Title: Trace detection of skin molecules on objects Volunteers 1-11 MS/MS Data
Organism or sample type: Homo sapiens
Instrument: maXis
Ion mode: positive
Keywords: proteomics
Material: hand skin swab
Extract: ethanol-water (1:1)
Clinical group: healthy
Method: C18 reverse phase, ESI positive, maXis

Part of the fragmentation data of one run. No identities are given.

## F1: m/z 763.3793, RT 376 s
main peaks (over 25%)	421.2300, 422.2360
other peaks (up to 25%)	232.1345, 240.2681, 266.2808, 321.1505, 361.1671, 365.1374, 419.1824, 423.2302, 431.7328, 443.1888, 467.2137, 761.4362

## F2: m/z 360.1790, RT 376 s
main peaks (over 25%)	82.0290, 105.0326, 163.0764, 163.1172, 164.0826, 165.1045, 176.0863, 287.1266, 314.2514, 336.0351, 340.1932, 343.1784
other peaks (up to 25%)	106.0315, 142.1669

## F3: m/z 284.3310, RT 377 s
main peaks (over 25%)	284.3326
other peaks (up to 25%)	76.9790, 95.0842, 184.1388, 185.0955, 211.8124, 226.2213, 229.0721, 237.2104, 238.0444, 238.1641, 267.2262, 270.1537, 277.7778

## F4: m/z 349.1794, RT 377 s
main peaks (over 25%)	342.1881, 349.1785
other peaks (up to 25%)	95.0861, 126.1319, 142.0389, 172.9466, 199.2565, 204.1317, 219.1784, 321.3246, 329.2050, 331.2652, 337.2211, 347.2137

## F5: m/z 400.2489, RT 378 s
main peaks (over 25%)	162.0207, 199.0880, 227.0895, 257.2167, 311.3095, 379.1851, 400.2497
other peaks (up to 25%)	110.0939, 135.0167, 140.0382, 297.2984, 310.3091, 312.3257, 354.1634

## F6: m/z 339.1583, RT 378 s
main peaks (over 25%)	136.1399, 142.9368, 151.1107, 169.0971, 219.8442, 237.1276, 263.1322, 301.1551, 303.1083, 305.2381, 317.2092, 339.1630
other peaks (up to 25%)	207.0460, 294.3087

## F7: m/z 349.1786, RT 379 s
main peaks (over 25%)	349.1769
other peaks (up to 25%)	83.0879, 165.1147, 284.2489, 289.1623, 289.2062, 290.1642, 307.2150, 311.1528, 317.0782, 317.2694, 324.1865, 347.2691

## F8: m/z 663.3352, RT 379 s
main peaks (over 25%)	339.1573, 349.1791, 365.1379, 366.1306, 663.3369
other peaks (up to 25%)	201.1333, 246.1487, 325.1648, 350.1884, 401.2949, 455.3547, 532.8522, 543.3851, 637.1649

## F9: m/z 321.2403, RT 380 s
main peaks (over 25%)	205.1698, 212.1596, 238.1268, 268.1596, 284.2318, 302.2153, 303.2261, 304.2365, 321.2386
other peaks (up to 25%)	218.8013, 240.0551, 245.2288, 308.6701, 319.2099

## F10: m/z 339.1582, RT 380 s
main peaks (over 25%)	91.0530, 116.1045, 142.9410, 155.1145, 163.0433, 273.0179, 279.1381, 283.2603, 301.1461, 321.1530, 321.2706, 337.1731, 337.2112, 339.1576

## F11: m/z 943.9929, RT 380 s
main peaks (over 25%)	253.1497, 318.2157, 331.1162, 339.1541, 349.1728, 415.2397, 429.3140, 465.1980, 546.3325, 590.3441, 626.2819, 862.1905, 884.2590, 943.9951

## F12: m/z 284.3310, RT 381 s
main peaks (over 25%)	284.3298
other peaks (up to 25%)	95.0840, 104.9772, 128.0150, 145.1033, 154.1253, 178.8442, 216.1148, 248.2905, 258.9130, 259.3228, 262.1521, 264.2494, 265.1458

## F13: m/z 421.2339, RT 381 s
main peaks (over 25%)	113.1300, 147.1251, 180.9812, 198.9924, 221.1257, 281.1887, 321.1345, 330.1977, 361.1779, 374.3052, 383.2232, 387.2048, 402.2992, 421.2337

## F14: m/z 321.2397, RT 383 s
main peaks (over 25%)	125.0107, 180.8875, 197.1898, 208.9477, 222.1948, 275.9277, 277.2077, 293.0748, 300.2032, 303.2295, 304.2277, 309.1562, 321.2419
other peaks (up to 25%)	319.2171

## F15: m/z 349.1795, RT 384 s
main peaks (over 25%)	349.1783
other peaks (up to 25%)	95.0899, 125.0953, 142.1217, 151.1522, 189.1627, 197.1870, 239.1255, 275.2343, 285.1650, 289.2434, 303.1221, 303.3057, 335.7141

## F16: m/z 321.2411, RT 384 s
main peaks (over 25%)	301.2206, 319.2235, 321.2393
other peaks (up to 25%)	109.0987, 185.1521, 239.1317, 262.2296, 281.2456, 282.1837, 283.2605, 302.1429, 303.1671, 304.1445, 319.2563

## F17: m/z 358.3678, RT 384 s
main peaks (over 25%)	358.3696
other peaks (up to 25%)	99.0479, 129.0523, 147.1204, 163.0818, 223.1267, 258.1265, 301.1429, 302.1671, 319.1959, 332.2249, 339.2509, 340.3585, 356.1798

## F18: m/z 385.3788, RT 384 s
main peaks (over 25%)	324.3271, 325.3288, 379.1800, 385.3777
other peaks (up to 25%)	225.1157, 231.1627, 283.2647, 288.9289, 290.1642, 303.3368, 328.2312, 361.1653, 362.1087, 383.2132

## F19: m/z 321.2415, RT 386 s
main peaks (over 25%)	145.1034, 205.1929, 222.1119, 319.2254, 321.2405
other peaks (up to 25%)	90.8881, 173.1323, 212.9137, 225.0412, 236.2067, 275.1519, 297.0893, 303.1915, 303.2365

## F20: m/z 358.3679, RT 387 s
main peaks (over 25%)	358.3691
other peaks (up to 25%)	106.0929, 109.1028, 197.9670, 245.1791, 247.2357, 283.0630, 289.0979, 301.1406, 302.1437, 315.2180, 333.1572, 343.1525, 350.1548

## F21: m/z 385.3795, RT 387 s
main peaks (over 25%)	324.3272, 385.3793
other peaks (up to 25%)	97.9327, 137.1372, 143.0479, 153.1295, 240.0583, 242.1738, 297.2804, 325.3298, 338.3394, 343.1970, 383.2535, 383.4079

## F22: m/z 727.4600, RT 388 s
main peaks (over 25%)	727.4598
other peaks (up to 25%)	109.1048, 161.1517, 259.1178, 265.1716, 337.1949, 354.2303, 418.2147, 569.3441, 641.3502, 642.3474, 669.3547, 725.3897, 725.5737

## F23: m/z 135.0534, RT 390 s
main peaks (over 25%)	83.2637, 86.6180, 135.0537

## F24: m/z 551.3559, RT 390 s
main peaks (over 25%)	551.3555
other peaks (up to 25%)	80.0718, 186.0894, 199.0954, 215.1596, 239.1375, 271.1511, 318.2155, 396.6780, 465.2555, 468.3130, 507.3060, 522.6397, 549.3552

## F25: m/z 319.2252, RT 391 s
main peaks (over 25%)	84.0897, 152.1808, 173.1137, 227.0442, 230.1777, 245.9112, 301.2099, 317.2088

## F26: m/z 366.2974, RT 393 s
main peaks (over 25%)	366.2994
other peaks (up to 25%)	75.0990, 89.0600, 106.0888, 125.0975, 136.8788, 321.1569, 324.3218, 324.3630, 327.1918, 349.1767, 355.1821, 364.2085, 364.2480

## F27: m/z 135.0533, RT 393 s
main peaks (over 25%)	93.0414, 135.0528
other peaks (up to 25%)	123.0240

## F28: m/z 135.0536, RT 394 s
main peaks (over 25%)	135.0531
other peaks (up to 25%)	114.5328

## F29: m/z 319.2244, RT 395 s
main peaks (over 25%)	319.2243
other peaks (up to 25%)	121.1035, 128.9890, 151.0935, 158.8976, 199.1497, 217.0399, 259.0764, 277.1978, 288.1620, 300.2204, 303.2483, 317.2198

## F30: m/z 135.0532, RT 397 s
main peaks (over 25%)	94.5534, 103.0967, 121.5087, 135.0516

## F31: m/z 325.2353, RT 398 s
main peaks (over 25%)	161.1468, 184.2061, 186.2155, 186.2335, 235.2080, 236.1393, 287.2443, 323.1844, 325.2377
other peaks (up to 25%)	153.0556, 257.1476, 284.2521, 310.3126, 320.3482

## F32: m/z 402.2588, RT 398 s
main peaks (over 25%)	140.0391, 318.2040, 402.2596
other peaks (up to 25%)	105.0731, 121.1057, 146.0945, 165.1632, 178.9906, 181.1096, 253.0676, 254.1730, 400.2556, 400.4028, 400.7451

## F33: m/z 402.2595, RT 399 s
main peaks (over 25%)	140.0375, 402.2584
other peaks (up to 25%)	145.1057, 163.0789, 177.1122, 210.1107, 254.1730, 311.2965, 319.2278, 361.1592, 386.1960, 399.7504, 400.3085, 400.3670

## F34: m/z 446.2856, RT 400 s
main peaks (over 25%)	351.2013, 443.3444, 446.2867
other peaks (up to 25%)	89.0580, 95.0860, 165.1785, 189.1052, 221.1435, 234.0838, 254.1381, 275.2903, 417.7149, 436.8221, 444.2850

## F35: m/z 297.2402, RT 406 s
main peaks (over 25%)	297.2415
other peaks (up to 25%)	78.0278, 109.1049, 119.0853, 123.1233, 125.0953, 141.1301, 145.1011, 183.1765, 187.0923, 268.0558, 275.1519, 275.2180, 281.2418

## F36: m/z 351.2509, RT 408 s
main peaks (over 25%)	195.1396, 351.2489
other peaks (up to 25%)	101.0452, 124.1162, 164.1118, 194.1229, 195.2063, 223.0881, 281.6895, 313.1768, 331.3157, 333.1354, 349.1798, 349.2733

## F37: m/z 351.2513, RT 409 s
main peaks (over 25%)	349.1763, 349.3592, 351.2502
other peaks (up to 25%)	81.0681, 136.0764, 180.1021, 203.2036, 206.1342, 251.1101, 275.1686, 275.2511, 349.2216, 349.2614, 349.2710

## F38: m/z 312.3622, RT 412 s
main peaks (over 25%)	312.3602
other peaks (up to 25%)	92.9359, 95.0860, 137.1279, 139.1523, 177.1329, 215.1804, 221.1969, 239.2455, 269.1542, 290.1676, 294.2508, 303.1014, 310.1397

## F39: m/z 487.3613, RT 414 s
main peaks (over 25%)	487.3584
other peaks (up to 25%)	95.0862, 160.9122, 163.1070, 173.0983, 281.1957, 301.2311, 308.1779, 360.2001, 395.7207, 439.1877, 453.8071, 473.5795, 484.3173

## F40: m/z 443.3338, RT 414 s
main peaks (over 25%)	443.3340
other peaks (up to 25%)	138.1360, 144.0775, 149.1320, 151.0912, 187.0678, 189.1163, 191.1044, 204.1827, 254.1447, 296.2466, 299.1979, 312.3087, 401.2376

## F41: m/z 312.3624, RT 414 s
main peaks (over 25%)	312.3623
other peaks (up to 25%)	95.0822, 107.0868, 121.0423, 135.1323, 167.0859, 167.1090, 175.9570, 179.1770, 240.1910, 253.2165, 253.2450, 282.1338, 297.1751

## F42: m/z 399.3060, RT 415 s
main peaks (over 25%)	339.2643, 399.3073
other peaks (up to 25%)	163.1502, 186.0735, 215.1921, 267.2131, 289.1793, 297.2951, 311.2973, 340.2668, 342.7402, 353.2359, 366.1965, 397.2741

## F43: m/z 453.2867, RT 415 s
main peaks (over 25%)	121.0401, 130.0961, 211.1456, 293.2862, 339.2438, 345.2522, 364.9948, 369.2973, 451.2559, 453.2916
other peaks (up to 25%)	317.2129, 367.2210, 451.3869, 451.7758

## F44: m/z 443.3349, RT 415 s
main peaks (over 25%)	311.2956, 325.3081, 443.3333
other peaks (up to 25%)	171.1231, 177.1594, 185.1387, 189.1190, 271.7677, 293.1825, 351.1979, 352.2535, 355.2161, 421.1913, 441.3218

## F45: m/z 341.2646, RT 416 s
main peaks (over 25%)	339.2497, 341.2629
other peaks (up to 25%)	113.0603, 149.1296, 209.1864, 210.1858, 268.1208, 269.1346, 298.7199, 301.1363, 302.1845, 309.0724, 320.2309, 339.2967

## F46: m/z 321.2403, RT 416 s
main peaks (over 25%)	213.1198, 223.1803, 275.2146, 319.2245, 321.2398
other peaks (up to 25%)	109.8520, 297.0859, 319.1818

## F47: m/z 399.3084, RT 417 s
main peaks (over 25%)	299.1945, 399.3043
other peaks (up to 25%)	95.0841, 113.1005, 271.2171, 317.0853, 339.2604, 339.2987, 342.0114, 342.2358, 356.3602, 357.2255, 397.2074, 397.2573

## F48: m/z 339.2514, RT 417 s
main peaks (over 25%)	339.2486
other peaks (up to 25%)	85.0390, 97.1019, 121.0684, 197.1590, 201.1332, 293.2068, 322.2875, 328.2562, 334.2433, 337.1001, 337.2010, 337.2552, 337.3631

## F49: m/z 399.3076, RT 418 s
main peaks (over 25%)	339.2662, 399.3109
other peaks (up to 25%)	85.1014, 98.1000, 142.9408, 149.1294, 167.9970, 175.0978, 263.0836, 342.7471, 360.2375, 397.1917, 397.2901, 397.3593

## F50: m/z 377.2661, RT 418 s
main peaks (over 25%)	125.0952, 158.0562, 301.1721, 358.9325, 364.1968, 377.2668
other peaks (up to 25%)	159.0856, 219.1751, 253.2004, 269.2257, 331.1996, 357.3329, 363.3054, 375.2486

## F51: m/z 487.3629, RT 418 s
main peaks (over 25%)	487.3571
other peaks (up to 25%)	177.0878, 189.1243, 205.0816, 213.1283, 215.1394, 338.2989, 372.0922, 388.8347, 397.1833, 440.8217, 453.8024, 460.7688, 485.3123

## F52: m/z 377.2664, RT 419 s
main peaks (over 25%)	377.2693
other peaks (up to 25%)	159.1183, 185.0060, 195.1174, 225.2141, 227.0505, 235.0861, 276.2317, 288.1552, 300.1721, 321.2388, 355.1971, 358.6954, 375.2141

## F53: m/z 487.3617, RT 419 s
main peaks (over 25%)	487.3586
other peaks (up to 25%)	164.1143, 166.0847, 171.0710, 217.0809, 300.2066, 301.2448, 334.3090, 352.2570, 361.1768, 389.7218, 394.3015, 422.1983, 484.5097

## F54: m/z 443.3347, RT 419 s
main peaks (over 25%)	311.2948, 443.3329
other peaks (up to 25%)	111.1147, 127.0717, 154.9339, 256.0600, 277.1315, 309.2646, 312.2904, 343.1856, 369.2130, 378.2832, 397.1909, 441.2636

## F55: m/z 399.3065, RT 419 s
main peaks (over 25%)	399.3075
other peaks (up to 25%)	85.0684, 134.1284, 141.0851, 155.0701, 156.0623, 191.1786, 339.2588, 339.2914, 348.1517, 397.1761, 397.2084, 397.2618, 397.2898

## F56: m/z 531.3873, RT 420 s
main peaks (over 25%)	531.3847
other peaks (up to 25%)	76.9353, 190.0774, 215.0199, 250.1715, 413.2839, 465.0011, 497.8121, 497.8521, 509.2101, 509.9868, 529.2725, 529.3434, 529.3988

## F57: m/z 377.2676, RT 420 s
main peaks (over 25%)	375.3041, 377.2667
other peaks (up to 25%)	135.0514, 147.1066, 248.0840, 273.1399, 274.2619, 279.1617, 285.0039, 295.2547, 311.3002, 319.2245, 334.9822, 335.2189

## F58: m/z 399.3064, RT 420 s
main peaks (over 25%)	340.2619, 397.2409, 399.3060
other peaks (up to 25%)	159.1159, 223.0317, 228.1458, 289.7443, 319.1996, 339.2622, 353.1685, 353.2283, 379.2355, 379.2704, 397.2043

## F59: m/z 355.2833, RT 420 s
main peaks (over 25%)	92.0541, 95.0996, 96.1206, 113.0784, 149.1271, 163.1429, 167.1450, 178.9854, 263.2388, 264.2421, 325.8431, 337.2810, 341.1844, 355.2834

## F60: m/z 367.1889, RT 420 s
main peaks (over 25%)	88.8893, 111.1168, 242.0749, 267.1935, 297.2093, 324.3191, 325.6995, 331.1782, 352.3281, 354.7139, 358.8086, 365.1392, 365.2336, 367.1902

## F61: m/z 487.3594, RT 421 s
main peaks (over 25%)	487.3580
other peaks (up to 25%)	123.0439, 138.9178, 165.0968, 169.0868, 195.1591, 217.1044, 235.1359, 261.0233, 289.1860, 318.2054, 415.2352, 429.7391, 453.2805

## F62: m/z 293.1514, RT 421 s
main peaks (over 25%)	143.0470, 263.1035
other peaks (up to 25%)	144.0521, 158.9680, 161.0571, 182.0693, 186.9999, 226.9549, 242.1926, 264.1076, 274.1369, 293.1488

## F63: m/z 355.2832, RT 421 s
main peaks (over 25%)	263.2348, 331.3044, 332.3029, 355.2805
other peaks (up to 25%)	99.0658, 115.0613, 163.1477, 165.1301, 169.0197, 177.1674, 197.1118, 264.2320, 305.2383, 338.3329

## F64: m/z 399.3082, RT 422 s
main peaks (over 25%)	399.3060
other peaks (up to 25%)	98.0923, 121.1036, 169.1050, 225.0204, 285.1938, 335.2991, 339.2842, 352.1602, 382.3172, 383.3134, 395.2305, 397.3487, 397.3804

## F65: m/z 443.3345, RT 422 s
main peaks (over 25%)	311.2923, 441.3073, 443.3353
other peaks (up to 25%)	136.1121, 163.1503, 169.0972, 175.1533, 192.9179, 345.1969, 346.1768, 347.3175, 391.3218, 423.3520, 441.7749

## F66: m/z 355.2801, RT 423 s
main peaks (over 25%)	131.0894, 167.0321, 224.0401, 245.2223, 245.2398, 286.1841, 303.1825, 343.6728, 353.2363, 355.2780
other peaks (up to 25%)	81.0736, 127.1212, 135.1117, 332.2086

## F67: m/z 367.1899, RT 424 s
main peaks (over 25%)	85.0337, 97.1060, 161.1269, 237.1647, 239.2275, 241.0706, 255.2051, 267.1581, 267.1874, 280.1699, 317.1885, 323.3138, 365.1281, 367.1853

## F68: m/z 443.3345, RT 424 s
main peaks (over 25%)	443.3339
other peaks (up to 25%)	95.0881, 101.0054, 145.1013, 197.1203, 198.0485, 299.2488, 299.2809, 311.2947, 312.3008, 418.8710, 441.2197, 441.2805, 441.3336

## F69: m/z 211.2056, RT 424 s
main peaks (over 25%)	81.0663, 82.0704, 83.0877, 85.0300, 85.0997, 95.0833, 97.9879, 109.1003, 123.1168, 124.1229, 142.0341, 149.0082, 152.9426, 161.9888

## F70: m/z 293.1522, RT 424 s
main peaks (over 25%)	143.0470, 144.0499, 263.1075
other peaks (up to 25%)	81.0717, 111.0812, 122.0378, 186.1088, 203.0278, 213.0560, 233.0506, 253.1596, 273.1959, 285.1887, 291.1579

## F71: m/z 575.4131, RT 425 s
main peaks (over 25%)	575.4107
other peaks (up to 25%)	180.1154, 267.1623, 303.1822, 318.1098, 347.6882, 397.3447, 464.7913, 488.0187, 495.3766, 513.3712, 517.7870, 546.7007, 573.3500

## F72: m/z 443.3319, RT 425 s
main peaks (over 25%)	443.3347
other peaks (up to 25%)	97.0628, 254.1543, 277.0589, 308.1885, 311.3001, 312.2977, 314.2780, 315.2288, 317.2200, 326.2346, 377.2707, 428.6761, 441.3412

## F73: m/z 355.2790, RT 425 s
main peaks (over 25%)	245.2296, 263.2313, 303.1823, 331.3028, 353.2665, 355.2784
other peaks (up to 25%)	81.0693, 95.0919, 121.1036, 151.1670, 227.1586, 285.1686, 289.0610, 353.1594

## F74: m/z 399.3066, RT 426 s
main peaks (over 25%)	399.3069
other peaks (up to 25%)	115.0912, 157.1028, 157.8465, 187.0951, 311.3010, 333.2701, 337.6779, 351.3620, 356.7360, 359.2572, 363.2946, 397.1819, 397.2828

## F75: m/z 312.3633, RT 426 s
main peaks (over 25%)	113.0583, 149.1297, 193.0644, 267.2067, 289.1659, 293.2794, 312.3631
other peaks (up to 25%)	85.1033, 135.0515, 167.1760, 209.1952, 235.0924, 276.2155, 284.7054

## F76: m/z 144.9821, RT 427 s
main peaks (over 25%)	103.9551, 121.9648, 144.9815
other peaks (up to 25%)	84.9585, 101.9270, 105.9518, 109.8439, 122.1500, 123.0287, 123.9658, 124.9710, 129.9556, 131.9357, 131.9633

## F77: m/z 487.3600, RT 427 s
main peaks (over 25%)	487.3598
other peaks (up to 25%)	87.0464, 247.1705, 294.1626, 305.1588, 314.2730, 329.2596, 343.1790, 375.1533, 378.2607, 398.8094, 421.2067, 438.7938, 485.3005

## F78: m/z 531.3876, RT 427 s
main peaks (over 25%)	529.3417, 531.3832
other peaks (up to 25%)	120.0925, 164.9387, 173.1116, 199.0799, 221.0465, 309.2303, 311.1779, 329.2018, 343.9937, 356.2369, 498.8343, 520.9106

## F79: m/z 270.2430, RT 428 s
main peaks (over 25%)	83.0536, 95.0878, 109.1051, 125.1244, 200.1280, 211.2101, 229.2197, 230.2243, 247.2240, 268.2646
other peaks (up to 25%)	95.1037, 128.9464, 158.1092, 237.2199

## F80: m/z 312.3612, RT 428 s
main peaks (over 25%)	109.0989, 137.1328, 165.1278, 184.0716, 239.1599, 266.7033, 271.2405, 293.2832, 312.3641
other peaks (up to 25%)	99.1135, 267.1537, 273.1764, 289.1628, 310.2594

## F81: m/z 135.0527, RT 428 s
main peaks (over 25%)	128.9442, 135.0519
other peaks (up to 25%)	94.8633, 95.0475, 107.0479, 108.0544, 115.9721, 121.0929, 125.8887

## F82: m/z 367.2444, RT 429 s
main peaks (over 25%)	81.0682, 209.0776, 229.1929, 243.2062, 267.1616, 291.2126, 293.2765, 341.2365, 344.1599, 364.7067, 365.2006, 365.2604, 365.3096, 367.2472

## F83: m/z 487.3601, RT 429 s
main peaks (over 25%)	487.3540
other peaks (up to 25%)	125.1022, 133.0850, 149.9544, 219.0139, 231.2086, 330.2493, 363.3823, 396.3231, 413.3334, 447.3024, 450.4079, 485.1176, 485.3617

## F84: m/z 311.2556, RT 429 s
main peaks (over 25%)	96.0838, 113.0627, 209.1293, 210.9077, 241.2350, 243.1193, 262.1400, 267.1616, 283.8942, 287.0664, 303.1921, 309.2444, 309.2758, 311.2540

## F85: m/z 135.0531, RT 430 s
main peaks (over 25%)	135.0531
other peaks (up to 25%)	85.9698, 97.0003, 129.8786

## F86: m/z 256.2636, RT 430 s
main peaks (over 25%)	256.2650
other peaks (up to 25%)	117.9725, 133.8387, 143.1434, 147.9494, 165.7981, 175.1542, 207.9145, 215.0321, 219.2082, 239.1353, 245.8466, 250.9371, 254.7321

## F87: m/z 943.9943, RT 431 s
main peaks (over 25%)	941.6364, 943.9960
other peaks (up to 25%)	189.0483, 211.0290, 361.2585, 378.1758, 397.2184, 424.2943, 433.3551, 463.2198, 511.2959, 575.4271, 722.8981, 809.9814

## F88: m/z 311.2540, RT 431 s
main peaks (over 25%)	93.0723, 121.1016, 129.1249, 195.1151, 206.7632, 211.0724, 266.2002, 285.1724, 293.3071, 296.2986, 303.1886, 309.1185, 309.1604, 311.2566

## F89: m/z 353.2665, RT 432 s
main peaks (over 25%)	166.0951, 303.3130, 338.3431, 351.2889, 353.2650
other peaks (up to 25%)	87.0278, 139.1477, 142.1285, 151.0717, 173.1272, 188.9824, 297.0347, 321.3196, 328.0659

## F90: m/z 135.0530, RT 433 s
main peaks (over 25%)	135.0515
other peaks (up to 25%)	135.0876

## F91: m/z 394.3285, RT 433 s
main peaks (over 25%)	394.3305
other peaks (up to 25%)	90.9772, 97.0785, 107.0662, 109.1029, 157.1052, 181.1605, 221.1615, 253.1848, 284.2892, 349.2697, 352.1750, 370.2074, 375.3001
